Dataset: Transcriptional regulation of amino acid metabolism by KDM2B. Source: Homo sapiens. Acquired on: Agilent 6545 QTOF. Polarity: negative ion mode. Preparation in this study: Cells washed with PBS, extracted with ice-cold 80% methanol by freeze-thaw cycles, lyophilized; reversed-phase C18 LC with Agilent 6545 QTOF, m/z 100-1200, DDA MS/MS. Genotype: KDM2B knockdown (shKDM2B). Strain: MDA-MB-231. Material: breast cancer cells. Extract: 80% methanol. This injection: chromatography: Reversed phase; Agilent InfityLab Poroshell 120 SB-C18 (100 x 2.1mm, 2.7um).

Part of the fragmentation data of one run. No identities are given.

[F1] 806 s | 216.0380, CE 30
(85.0125,2)
(86.0086,9)
(87.0052,4)
(104.9342,2)
(108.9240,1)
(130.0167,1)
(133.0091,1)
(143.0365,2)
(149.8781,1)
(152.9960,2)
(171.0303,9)
(197.0033,4)
(198.0275,2)
(199.0247,7)
(202.1616,1)
(216.0385,100)

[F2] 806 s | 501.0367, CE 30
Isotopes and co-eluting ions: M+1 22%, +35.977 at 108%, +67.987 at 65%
(70.0038,32)
(92.9947,8)
(98.8875,9)
(109.8693,8)
(167.8073,8)
(277.7201,8)
(290.9868,23)
(296.9951,42)
(310.9927,12)
(317.0037,100)
(328.9815,17)
(337.0099,91)
(356.9795,58)
(360.9987,10)
(376.9879,32)
(380.9908,15)
(396.9882,11)

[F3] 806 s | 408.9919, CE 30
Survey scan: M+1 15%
(215.0481,5)
(265.0088,7)
(282.9825,6)
(296.9671,6)
(300.9878,12)
(304.9833,100)
(324.9885,7)
(328.9872,21)
(348.9914,17)
(368.9809,19)
(388.9863,6)
(408.9874,6)

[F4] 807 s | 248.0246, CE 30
(103.0008,8)
(115.0202,6)
(130.0153,10)
(131.0123,12)
(173.0268,19)
(174.0242,88)
(175.0190,56)
(178.9928,11)
(184.0017,6)
(198.9984,6)
(201.0213,29)
(202.0195,100)
(203.0145,73)
(206.9875,6)
(209.0019,5)
(217.0362,23)
(218.0310,84)
(219.0264,46)
(220.0292,20)
(221.0267,11)
(226.9919,12)
(228.9897,24)

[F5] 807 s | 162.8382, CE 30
(75.9962,2)
(89.0042,3)
(116.9982,3)
(118.9907,34)
(131.0123,3)
(142.9911,9)
(162.8380,100)

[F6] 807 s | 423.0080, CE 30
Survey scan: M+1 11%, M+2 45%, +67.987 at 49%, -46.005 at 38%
(109.9873,6)
(112.9849,7)
(152.9762,7)
(174.9996,8)
(231.0050,6)
(248.9961,14)
(266.9880,12)
(276.9884,7)
(278.9881,75)
(292.9839,8)
(294.9821,7)
(298.9903,100)
(314.9842,12)
(316.9818,7)
(318.9987,24)
(322.9972,7)
(341.9871,7)
(342.9851,30)
(362.9912,20)
(382.9948,11)
(402.9821,11)
(423.0041,20)

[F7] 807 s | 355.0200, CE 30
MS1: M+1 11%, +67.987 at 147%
(68.9943,11)
(108.9887,15)
(186.9995,12)
(192.9874,24)
(198.9825,16)
(204.9882,15)
(210.9993,32)
(218.9870,15)
(220.9831,20)
(228.9902,20)
(231.0052,64)
(236.9796,20)
(244.9831,10)
(248.9961,21)
(251.0132,22)
(254.9865,18)
(264.9883,11)
(266.9870,58)
(274.9968,32)
(294.9791,100)
(314.9875,89)
(334.9962,65)

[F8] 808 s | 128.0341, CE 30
(65.9733,26)
(72.1380,34)
(90.3444,23)
(100.8248,24)
(128.0345,100)

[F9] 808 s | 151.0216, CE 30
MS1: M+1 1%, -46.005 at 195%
(67.0173,2)
(68.0246,2)
(92.9276,5)
(104.0196,23)
(105.0159,100)
(130.0167,8)
(131.0123,19)

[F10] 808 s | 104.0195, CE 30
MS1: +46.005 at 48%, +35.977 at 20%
(50.3633,100)

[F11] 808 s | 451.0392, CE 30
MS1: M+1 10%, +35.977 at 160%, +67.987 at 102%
(67.0069,13)
(70.9890,30)
(112.9837,13)
(246.9958,19)
(254.7395,14)
(267.0046,43)
(278.9887,15)
(287.0113,100)
(298.9918,23)
(306.9797,56)
(310.9979,15)
(326.9871,51)
(335.2268,14)
(346.9964,25)
(350.9911,25)
(366.9856,17)
(370.9992,21)
(378.4152,13)
(390.9878,52)
(403.0819,13)
(410.9874,29)
(430.9874,14)

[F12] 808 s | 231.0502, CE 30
(86.0085,5)
(87.0052,5)
(99.9244,8)
(101.0210,2)
(115.9194,7)
(116.9274,3)
(128.8324,1)
(130.9910,1)
(143.0706,2)
(143.9511,2)
(144.9225,3)
(147.0049,2)
(182.9856,2)
(185.8743,1)
(187.8733,4)
(190.9916,5)
(210.9993,7)
(231.0515,100)
